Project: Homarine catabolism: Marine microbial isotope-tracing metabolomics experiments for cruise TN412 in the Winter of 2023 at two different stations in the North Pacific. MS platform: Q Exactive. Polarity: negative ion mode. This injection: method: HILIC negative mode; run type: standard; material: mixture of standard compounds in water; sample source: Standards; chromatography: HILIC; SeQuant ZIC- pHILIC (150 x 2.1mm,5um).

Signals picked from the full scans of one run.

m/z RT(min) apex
86.024 18.56 2.4e5
65.997 18.56 2.2e5
111.055 18.56 2.0e5
149.046 18.56 1.7e5
97.040 18.56 1.7e5
138.066 18.56 1.5e5
111.019 18.56 1.5e5
146.035 18.56 1.2e5
96.056 18.56 1.1e5
108.056 18.56 9.3e4
104.024 18.56 8.8e4
108.039 18.56 8.0e4
184.062 18.56 7.6e4
151.062 18.56 7.1e4
72.008 18.56 5.1e4
154.061 18.56 5.0e4
158.035 18.56 4.8e4
67.029 18.57 1.1e5
61.001 18.59 3.1e5
177.078 18.59 1.6e5
89.013 18.59 1.4e5
173.083 18.59 1.1e5
139.050 18.59 1.0e5
164.046 18.59 9.5e4
84.019 18.59 9.4e4
210.059 18.59 8.5e4
216.089 18.59 8.2e4
200.094 18.59 8.2e4
100.039 18.59 7.2e4
191.093 18.59 6.6e4
107.037 18.59 6.3e4
191.057 18.59 5.9e4
112.039 18.59 5.1e4
137.046 18.59 5.0e4
205.073 18.59 4.9e4
169.051 18.59 4.8e4
61.017 18.61 1.4e5
120.056 18.62 4.8e5
122.035 18.62 4.4e5
121.051 18.62 4.1e5
134.035 18.62 4.0e5
131.035 18.62 3.8e5
163.062 18.62 3.7e5
118.040 18.62 3.6e5
133.051 18.62 3.4e5
90.009 18.62 3.3e5
130.040 18.62 3.3e5
157.051 18.62 2.8e5
171.067 18.62 2.5e5
175.062 18.62 2.3e5
162.067 18.62 2.0e5
147.067 18.62 1.9e5
119.024 18.62 1.8e5
144.056 18.62 1.7e5
160.051 18.62 1.5e5
189.078 18.62 1.5e5
133.040 18.62 1.4e5
146.071 18.62 1.4e5
187.062 18.62 1.3e5
161.046 18.62 1.2e5
172.062 18.62 1.1e5
135.055 18.62 1.1e5
152.046 18.62 1.0e5
174.067 18.62 9.4e4
210.078 18.62 9.2e4
96.008 18.62 9.0e4
119.060 18.62 8.8e4
140.046 18.62 8.8e4
198.078 18.62 8.7e4
190.073 18.62 8.6e4
201.078 18.62 8.5e4
156.056 18.62 7.9e4
120.019 18.62 7.4e4
135.030 18.62 7.4e4
115.029 18.62 6.9e4
135.067 18.62 6.7e4
188.057 18.62 6.5e4
183.067 18.62 6.2e4
193.073 18.62 6.1e4
164.082 18.62 5.7e4
228.089 18.62 5.6e4
95.060 18.62 5.0e4
199.062 18.62 4.8e4
108.019 18.64 2.3e5
101.023 18.64 1.7e5
116.024 18.64 1.4e5
76.987 18.64 1.1e5
178.062 18.64 7.2e4
61.027 18.67 6.9e4
261.913 18.67 5.2e4
184.007 18.71 5.5e4
76.990 18.81 4.3e5
105.045 18.81 1.8e5
121.040 18.81 9.6e4
92.024 18.82 2.3e5
82.029 18.82 2.1e5
136.051 18.82 1.9e5
148.051 18.82 1.6e5
134.035 18.82 1.4e5
122.035 18.82 1.4e5
